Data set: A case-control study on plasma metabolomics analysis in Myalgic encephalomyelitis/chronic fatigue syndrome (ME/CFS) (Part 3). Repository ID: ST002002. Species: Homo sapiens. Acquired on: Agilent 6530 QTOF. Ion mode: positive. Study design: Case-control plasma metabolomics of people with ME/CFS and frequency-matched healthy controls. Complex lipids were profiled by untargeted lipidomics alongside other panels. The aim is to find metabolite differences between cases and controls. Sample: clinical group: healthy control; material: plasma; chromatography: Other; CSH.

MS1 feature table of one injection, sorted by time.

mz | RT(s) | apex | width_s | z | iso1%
365.360 | 215 | 2.7e3 | 2 | - | -
168.117 | 215 | 2.5e3 | 10 | - | -
453.226 | 216 | 5.6e3 | 5 | 1 | 33
214.092 | 216 | 3.2e3 | 3 | - | -
228.107 | 216 | 4.3e3 | 8 | - | -
566.419 | 216 | 3.4e3 | 6 | - | -
560.954 | 217 | 2.2e3 | 3 | - | -
568.427 | 217 | 7.9e3 | 3 | 1 | 37
136.072 | 217 | 2.8e3 | 3 | - | -
205.188 | 218 | 3.5e3 | 2 | - | -
545.930 | 219 | 3.6e3 | 27 | - | -
128.105 | 219 | 2.3e3 | 5 | - | -
144.984 | 219 | 2.1e3 | 6 | - | -
242.119 | 219 | 4.2e3 | 4 | - | -
722.548 | 219 | 2.1e3 | 6 | 2 | 87
254.820 | 219 | 2.1e3 | 2 | - | -
258.100 | 220 | 3.7e3 | 6 | - | -
390.283 | 220 | 3.6e3 | 29 | - | -
256.821 | 220 | 2.3e3 | 3 | - | -
146.152 | 220 | 4.7e3 | 25 | - | -
607.975 | 220 | 2.4e3 | 18 | - | -
367.266 | 221 | 7.8e3 | 41 | 1 | 22
860.211 | 221 | 8.9e3 | 3 | 1 | 60
703.213 | 221 | 8.4e3 | 2 | 1 | 54
750.593 | 221 | 8.1e3 | 4 | 1 | 56
396.392 | 221 | 5.6e3 | 2 | - | -
381.288 | 221 | 3.7e3 | 7 | - | -
270.023 | 221 | 3.5e3 | 3 | - | -
302.145 | 221 | 3.2e3 | 30 | - | -
308.209 | 221 | 2.8e3 | 6 | - | -
214.092 | 221 | 2.6e3 | 4 | - | -
614.902 | 221 | 2.6e3 | 2 | - | -
464.376 | 222 | 7.2e3 | 11 | - | -
1098.477 | 222 | 4.9e3 | 3 | - | -
178.123 | 222 | 4.6e3 | 7 | - | -
870.235 | 222 | 4.5e3 | 4 | 1 | 81
352.248 | 222 | 4.1e3 | 10 | - | -
308.204 | 222 | 2.4e3 | 6 | - | -
242.123 | 222 | 4.0e3 | 6 | - | -
884.248 | 222 | 3.0e3 | 5 | 1 | 80
